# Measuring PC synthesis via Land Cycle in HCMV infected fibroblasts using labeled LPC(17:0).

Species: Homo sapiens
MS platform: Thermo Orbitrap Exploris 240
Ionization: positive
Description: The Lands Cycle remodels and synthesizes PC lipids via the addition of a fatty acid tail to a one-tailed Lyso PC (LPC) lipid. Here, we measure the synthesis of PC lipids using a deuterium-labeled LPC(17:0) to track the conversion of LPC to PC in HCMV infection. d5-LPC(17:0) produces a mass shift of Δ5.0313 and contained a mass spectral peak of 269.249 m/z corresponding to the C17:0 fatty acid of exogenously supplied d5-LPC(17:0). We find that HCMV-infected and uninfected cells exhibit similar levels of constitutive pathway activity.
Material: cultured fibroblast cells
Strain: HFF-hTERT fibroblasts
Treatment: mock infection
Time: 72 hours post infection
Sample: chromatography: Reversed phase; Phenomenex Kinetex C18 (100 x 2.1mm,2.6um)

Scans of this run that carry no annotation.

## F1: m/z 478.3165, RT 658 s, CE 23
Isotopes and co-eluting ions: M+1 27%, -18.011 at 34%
463.3176: 100.0
206.2253: 93.1
67.9267: 91.0
55.0747: 86.7
90.9896: 83.5
56.0346: 76.9

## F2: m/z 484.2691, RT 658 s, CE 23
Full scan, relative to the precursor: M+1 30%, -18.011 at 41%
484.2748: 100.0
399.1774: 13.7
89.0597: 13.5
107.9668: 9.2
467.3582: 8.8
428.9731: 7.4
153.9518: 6.2

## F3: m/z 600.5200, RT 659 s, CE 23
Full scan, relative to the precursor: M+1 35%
202.0658: 100.0
99.9075: 57.8
287.3393: 54.2
133.0865: 52.9
237.9449: 52.2

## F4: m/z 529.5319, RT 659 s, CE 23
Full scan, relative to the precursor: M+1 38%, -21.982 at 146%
529.5312: 100.0
133.0864: 10.3
93.0385: 10.2
89.0598: 9.6
284.0374: 9.1
187.0100: 9.1
422.2237: 9.0
347.8549: 9.0
113.0125: 8.3

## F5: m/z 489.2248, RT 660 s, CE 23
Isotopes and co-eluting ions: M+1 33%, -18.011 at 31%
489.2253: 100.0
377.1882: 2.9
433.2508: 2.4
100.1037: 1.7
364.3823: 1.3
433.8342: 1.2

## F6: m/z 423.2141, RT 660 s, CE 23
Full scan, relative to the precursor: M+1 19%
423.2139: 100.0
89.0597: 1.9
81.0667: 1.6
56.9949: 1.5
76.8963: 1.5
305.9461: 1.4

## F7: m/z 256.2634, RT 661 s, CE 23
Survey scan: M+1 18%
256.2632: 100.0
256.1855: 0.8

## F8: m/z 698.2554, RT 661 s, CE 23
102.1279: 100.0
509.4569: 62.2
537.4864: 60.6
295.1034: 48.4
239.0950: 44.0
397.3311: 39.0
481.4271: 34.0
369.1230: 33.7
221.0849: 27.7
425.3638: 27.6
453.3954: 25.6
225.0430: 22.9
521.0314: 22.4
89.8747: 20.6
484.0341: 17.5
332.3237: 17.4

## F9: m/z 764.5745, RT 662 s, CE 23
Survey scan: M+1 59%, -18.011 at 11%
102.1277: 100.0
663.4554: 26.6
607.3951: 12.7
202.0888: 8.8
579.5261: 5.0
551.3309: 5.0
434.3431: 4.4

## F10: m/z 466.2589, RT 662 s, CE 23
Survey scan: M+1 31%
60.9902: 100.0
88.1076: 99.5
244.7265: 95.5
101.0755: 93.1
262.0534: 87.9
130.1746: 84.1
53.9083: 81.8
149.8486: 81.2

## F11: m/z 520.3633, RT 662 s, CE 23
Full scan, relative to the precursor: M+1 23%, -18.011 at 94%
480.4870: 100.0
313.8455: 99.3
433.1882: 97.3
57.0494: 95.6

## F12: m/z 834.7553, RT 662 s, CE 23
747.4899: 100.0
355.0688: 49.4
357.0680: 36.1
748.4988: 24.0
299.0619: 18.0
356.0706: 17.4
300.0624: 16.0
239.0948: 13.5
221.0852: 12.7
652.4200: 11.5
402.9752: 10.5
632.4598: 10.4
232.2629: 10.1
124.0225: 9.7
225.7616: 9.1

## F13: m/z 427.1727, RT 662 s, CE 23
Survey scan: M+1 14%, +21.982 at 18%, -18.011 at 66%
427.1726: 100.0
346.4063: 3.1
178.8038: 2.9
163.0142: 2.8
117.9045: 2.7
176.1220: 2.6
126.9885: 2.6
412.0671: 2.5
131.1618: 2.5

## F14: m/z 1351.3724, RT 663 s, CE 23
355.0702: 100.0
429.0886: 66.1
221.0846: 61.1
299.0622: 59.8
239.0952: 51.8
356.0712: 47.5
359.0294: 37.5
225.0432: 35.8
281.0518: 31.0
357.0683: 29.5
415.0369: 25.8
430.0905: 25.3
295.1041: 23.2
300.0633: 22.6
431.0874: 17.0
202.0889: 16.5
341.0184: 16.1
149.0447: 15.6
240.0949: 13.7
296.1057: 13.2
416.0355: 11.1
671.4748: 11.0

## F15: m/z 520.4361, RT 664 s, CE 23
202.0657: 100.0
480.2840: 64.6
299.0615: 63.0
324.9818: 52.6
271.1629: 45.9

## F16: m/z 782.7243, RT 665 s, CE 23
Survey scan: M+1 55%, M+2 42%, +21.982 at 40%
102.1276: 100.0
184.0734: 32.2
723.4928: 28.5
202.0657: 26.3
599.5037: 26.0
95.0312: 14.9
100.9074: 14.8
726.7918: 14.7
446.2442: 14.2
134.9715: 13.6
207.0730: 13.5
334.7778: 13.3
287.8280: 12.7

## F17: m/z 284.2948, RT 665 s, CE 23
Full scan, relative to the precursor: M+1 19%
284.2946: 100.0

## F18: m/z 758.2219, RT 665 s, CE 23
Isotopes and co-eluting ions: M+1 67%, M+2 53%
299.0618: 100.0
429.0889: 68.1
503.1076: 64.2
184.0733: 55.1
415.0367: 46.4
355.0701: 38.5
359.0282: 35.7
281.0511: 30.9
239.0945: 17.5
221.0849: 15.6
341.0187: 11.6
225.0435: 11.4
295.1035: 10.4
149.0450: 10.2
758.2215: 8.1
167.0555: 7.2
283.0310: 4.2
165.1317: 3.9
430.0900: 3.8

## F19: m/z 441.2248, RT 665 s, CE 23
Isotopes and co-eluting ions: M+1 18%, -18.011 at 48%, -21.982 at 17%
441.2244: 100.0
64.9774: 0.9
307.8125: 0.7
400.1389: 0.7
226.7854: 0.7

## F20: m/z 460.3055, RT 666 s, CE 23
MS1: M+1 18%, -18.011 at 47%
91.5644: 100.0
261.8982: 99.2
208.6167: 96.8
83.9361: 94.1
140.3354: 90.2
238.0794: 89.3
82.3226: 88.7
99.6058: 85.1

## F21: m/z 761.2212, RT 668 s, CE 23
184.0733: 100.0
299.0623: 7.6
300.0617: 6.9
506.1048: 5.9
185.0767: 5.2
301.0591: 4.9
431.0863: 4.2
432.0854: 3.6
505.1071: 3.5
357.0676: 3.3
315.1469: 2.9
281.0516: 2.7
249.9793: 2.4
174.8270: 2.4
237.0462: 2.4
361.0283: 2.4
417.0328: 2.3
203.0710: 2.1

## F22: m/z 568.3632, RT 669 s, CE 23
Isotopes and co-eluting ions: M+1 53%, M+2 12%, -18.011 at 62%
483.2721: 100.0
176.8452: 69.5
81.0094: 59.0

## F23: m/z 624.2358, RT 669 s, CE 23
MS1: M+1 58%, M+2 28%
202.0890: 100.0
295.1033: 67.3
207.0292: 54.0
306.1958: 52.5
276.2234: 52.1
215.9647: 51.0
255.8080: 49.4
205.8813: 49.1
429.3126: 42.9

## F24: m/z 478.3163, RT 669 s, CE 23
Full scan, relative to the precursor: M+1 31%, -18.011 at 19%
122.0441: 100.0
315.7518: 98.0
237.0860: 90.6
72.9726: 85.2
138.9345: 84.5
113.1228: 83.2
302.2023: 83.0

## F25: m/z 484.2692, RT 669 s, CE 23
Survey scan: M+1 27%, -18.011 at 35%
484.2747: 100.0
399.1776: 19.3
133.0859: 13.6
467.3571: 13.6
89.0597: 11.0
446.3927: 7.8
173.9430: 7.5

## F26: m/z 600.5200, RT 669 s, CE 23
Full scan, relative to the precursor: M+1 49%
207.1752: 100.0
190.2003: 97.5
82.5152: 95.7
79.2910: 92.0
89.0596: 91.9
97.2000: 85.9

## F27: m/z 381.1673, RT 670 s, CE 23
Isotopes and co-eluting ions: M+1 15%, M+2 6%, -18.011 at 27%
381.1672: 100.0
71.9994: 1.1

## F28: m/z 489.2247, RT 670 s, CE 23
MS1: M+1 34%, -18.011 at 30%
489.2253: 100.0
433.2516: 2.6
418.9946: 1.9
245.1469: 1.5
297.6906: 1.3
166.9446: 1.2
292.9818: 1.1
79.0442: 1.1
116.8388: 1.1

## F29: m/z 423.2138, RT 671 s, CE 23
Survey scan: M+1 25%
423.2140: 100.0
201.9448: 1.8
89.0596: 1.6
239.1613: 1.4
67.9573: 1.4
133.0854: 1.4
179.1565: 1.3

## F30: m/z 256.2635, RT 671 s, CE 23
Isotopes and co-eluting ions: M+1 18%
256.2633: 100.0
256.1863: 0.7

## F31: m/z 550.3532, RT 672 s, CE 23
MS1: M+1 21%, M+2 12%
182.1771: 100.0
321.6944: 91.1
264.2872: 89.5
533.0396: 89.1
96.9335: 86.9
463.8462: 83.5
222.9933: 80.6
139.8783: 76.1
145.8174: 75.9

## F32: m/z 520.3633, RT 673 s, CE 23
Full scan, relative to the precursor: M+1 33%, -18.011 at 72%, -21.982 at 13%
102.0976: 100.0
169.1841: 89.0
167.8373: 84.2
473.2278: 83.0
231.1022: 75.4

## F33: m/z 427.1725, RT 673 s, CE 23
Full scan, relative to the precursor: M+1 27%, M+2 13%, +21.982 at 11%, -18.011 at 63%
427.1725: 100.0
202.0891: 5.1
415.9507: 2.5
141.8191: 2.2

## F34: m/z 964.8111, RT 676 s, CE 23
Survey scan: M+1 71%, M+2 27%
102.1276: 100.0

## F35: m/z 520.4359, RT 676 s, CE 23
55.8769: 100.0
233.1764: 86.0
72.5156: 83.7
424.1942: 83.4
73.1800: 83.2
117.4578: 81.9
427.5093: 81.2
108.3686: 75.2
55.2553: 72.9

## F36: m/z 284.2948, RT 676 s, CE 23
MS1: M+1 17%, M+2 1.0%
284.2946: 100.0

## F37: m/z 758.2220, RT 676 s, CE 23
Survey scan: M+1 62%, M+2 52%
299.0617: 100.0
503.1070: 60.9
429.0887: 53.8
184.0733: 42.6
355.0700: 40.1
415.0367: 38.9
281.0510: 33.1
359.0281: 25.0
239.0948: 17.3
221.0846: 16.6
225.0436: 12.6
341.0186: 11.3
149.0449: 8.7
295.1037: 8.5
167.0559: 6.4
758.2205: 4.9
369.1215: 4.6
80.9478: 3.7
504.1092: 3.6
539.7109: 3.5
267.0022: 3.5
139.1087: 3.2

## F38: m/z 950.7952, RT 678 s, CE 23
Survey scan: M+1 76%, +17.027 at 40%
102.1277: 100.0
278.2724: 81.0
345.3647: 79.6
950.7875: 79.3
614.0894: 78.6
370.8212: 77.4
120.9643: 76.6
342.7767: 71.8
153.8210: 71.4

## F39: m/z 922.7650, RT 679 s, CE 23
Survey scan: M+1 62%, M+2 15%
102.1279: 100.0
642.5806: 87.7
854.8492: 84.2
582.2170: 83.3
696.0704: 77.5
111.9525: 71.0
707.6035: 70.4
567.0236: 66.1
263.8845: 63.4
245.9137: 61.0

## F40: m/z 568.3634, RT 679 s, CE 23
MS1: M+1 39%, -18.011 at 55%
202.0656: 100.0
483.2706: 69.6
342.6969: 57.2
84.0711: 57.1
331.9417: 52.2
88.0838: 50.8
83.0171: 43.1

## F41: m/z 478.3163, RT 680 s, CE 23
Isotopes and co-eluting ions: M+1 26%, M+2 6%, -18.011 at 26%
58.9354: 100.0
59.6049: 88.4
95.3707: 88.1
193.1894: 86.4
177.5197: 86.0
95.6307: 85.7
56.1072: 83.5
139.5927: 82.8
106.8308: 79.0
400.5718: 78.4

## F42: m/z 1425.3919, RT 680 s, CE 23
355.0701: 100.0
299.0618: 81.6
429.0886: 71.3
239.0954: 51.8
221.0840: 51.0
356.0715: 38.7
225.0437: 36.7
359.0295: 33.6
357.0673: 31.6
281.0527: 28.2
300.0628: 26.9
149.0449: 22.5
415.0369: 22.2
431.0881: 20.9
202.0889: 18.7
295.1035: 13.5
282.0510: 13.1
430.0896: 12.8
214.7583: 12.6
278.0568: 12.3
843.9260: 11.8
341.0168: 11.4

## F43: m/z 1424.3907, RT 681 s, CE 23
355.0696: 100.0
299.0617: 68.8
221.0849: 59.6
429.0892: 49.2
239.0953: 43.3
359.0282: 42.6
281.0518: 29.8
503.1086: 26.3
149.0451: 26.1
415.0363: 24.8
202.0658: 21.7
616.5085: 16.6
758.7554: 16.0
295.1041: 14.8
225.0436: 13.9
241.0710: 13.6
935.9104: 13.6
912.5825: 13.5
205.1945: 12.7

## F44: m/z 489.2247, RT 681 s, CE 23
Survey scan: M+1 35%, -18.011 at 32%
489.2254: 100.0
377.1872: 2.7
433.2517: 1.4
84.8971: 1.3
470.6972: 1.3
411.3110: 1.3
452.8601: 1.2
98.8982: 1.2

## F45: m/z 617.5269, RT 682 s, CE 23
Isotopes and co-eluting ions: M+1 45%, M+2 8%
617.5257: 100.0
249.1826: 24.8
577.6295: 3.3
409.1457: 3.0
569.9456: 3.0
331.3256: 2.8
210.2228: 2.8
268.8901: 2.7
74.0540: 2.5
346.9525: 2.5
115.0453: 2.4

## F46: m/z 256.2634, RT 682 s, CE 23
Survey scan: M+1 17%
256.2632: 100.0

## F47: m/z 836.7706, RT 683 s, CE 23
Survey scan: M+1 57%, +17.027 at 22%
651.5357: 100.0
207.9983: 54.7
353.0700: 29.8
139.9393: 29.1
275.9604: 28.8
355.0686: 28.2
120.9388: 26.7
561.9277: 26.6
119.1417: 23.8

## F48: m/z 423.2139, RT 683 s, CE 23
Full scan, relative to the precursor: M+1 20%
423.2140: 100.0
133.0857: 2.7
89.0596: 1.9
278.7706: 1.8
400.3308: 1.7
236.7646: 1.7
342.0314: 1.6
123.9017: 1.4

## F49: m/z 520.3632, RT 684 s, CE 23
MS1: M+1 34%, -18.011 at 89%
467.1998: 100.0
230.9294: 90.1
450.1873: 89.7
68.0153: 87.7
241.2383: 85.6
165.8677: 82.0
416.0320: 78.0
64.9155: 74.8
168.9427: 74.6

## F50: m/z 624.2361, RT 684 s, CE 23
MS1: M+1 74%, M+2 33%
221.0836: 100.0
103.8502: 95.7
468.5291: 91.7
171.1321: 90.3
278.8781: 86.5
244.8542: 84.8
431.1780: 83.9
429.2495: 82.4

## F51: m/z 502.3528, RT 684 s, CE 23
299.0619: 100.0
415.0386: 70.7
281.0495: 52.9
63.8913: 40.6
295.9824: 39.6
68.9430: 38.2

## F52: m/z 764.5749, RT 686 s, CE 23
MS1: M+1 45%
102.1277: 100.0
663.4546: 21.5
607.3926: 15.1
607.3301: 4.9
228.8481: 4.7
139.1194: 4.0
141.1653: 3.9
129.8291: 3.8

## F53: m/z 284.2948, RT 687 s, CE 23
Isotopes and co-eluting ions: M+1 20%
284.2945: 100.0

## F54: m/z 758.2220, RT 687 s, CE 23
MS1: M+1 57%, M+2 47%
299.0617: 100.0
429.0889: 64.9
503.1076: 57.5
355.0700: 51.8
359.0284: 48.9
184.0733: 46.4
415.0368: 45.3
281.0509: 42.5
239.0944: 18.3
221.0848: 17.2
149.0454: 15.6
225.0433: 12.8
341.0191: 12.4
295.1031: 8.3
167.0556: 7.5
758.2238: 6.0
322.6589: 4.9
563.0746: 4.3
731.2114: 4.2
475.0027: 4.0
240.1642: 3.9
185.2342: 3.8

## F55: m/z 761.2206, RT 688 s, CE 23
184.0732: 100.0
300.0630: 7.6
301.0589: 6.9
299.0633: 6.7
431.0874: 4.8
355.0699: 4.3
432.0901: 4.2
185.0772: 4.0
239.0955: 3.7
505.1047: 3.7
140.0267: 3.6
416.0439: 3.2
360.0321: 3.1
479.0400: 3.0
101.8954: 3.0
98.0650: 2.7
163.8436: 2.5

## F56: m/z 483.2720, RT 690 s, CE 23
399.1782: 100.0
467.3582: 71.6
133.0860: 32.3
107.9668: 28.2
273.1510: 26.1
243.8614: 22.7
82.9304: 20.5

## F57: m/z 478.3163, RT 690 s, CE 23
104.0990: 100.0
458.8481: 99.0
152.8463: 95.1
52.9825: 91.8

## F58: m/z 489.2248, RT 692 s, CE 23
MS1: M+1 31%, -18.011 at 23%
489.2253: 100.0
433.2508: 2.5
202.0656: 2.5
418.9948: 2.4
377.1886: 1.9
88.8785: 1.3
479.2226: 1.3
355.0346: 1.3
87.9997: 1.2
198.8294: 1.2
174.8685: 1.2
237.9556: 1.2
241.8100: 1.2

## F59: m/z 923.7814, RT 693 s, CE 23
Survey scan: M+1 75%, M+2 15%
486.8286: 100.0
771.4232: 96.7
107.0899: 92.1
349.8654: 90.0
103.1376: 86.3
188.8656: 83.7
161.9968: 77.1

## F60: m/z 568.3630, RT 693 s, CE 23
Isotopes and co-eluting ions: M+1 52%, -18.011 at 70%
483.2750: 100.0
556.9210: 68.2
75.0962: 61.0
408.4138: 58.8
338.0641: 53.4
112.9194: 53.3
111.9098: 49.8

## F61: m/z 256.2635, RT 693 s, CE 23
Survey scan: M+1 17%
256.2632: 100.0
256.1858: 0.7

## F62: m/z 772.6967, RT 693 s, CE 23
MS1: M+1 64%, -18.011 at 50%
184.0735: 100.0
107.9672: 48.0
255.9200: 45.1
102.1281: 40.4
164.8793: 34.9

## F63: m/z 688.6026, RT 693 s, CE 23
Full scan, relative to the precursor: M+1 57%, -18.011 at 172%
431.0876: 100.0
432.0852: 90.3
433.0842: 79.9
688.6115: 79.2
133.0859: 60.6
310.3365: 59.5
274.1621: 59.2
168.8054: 57.4
270.8030: 55.8
210.1114: 51.3
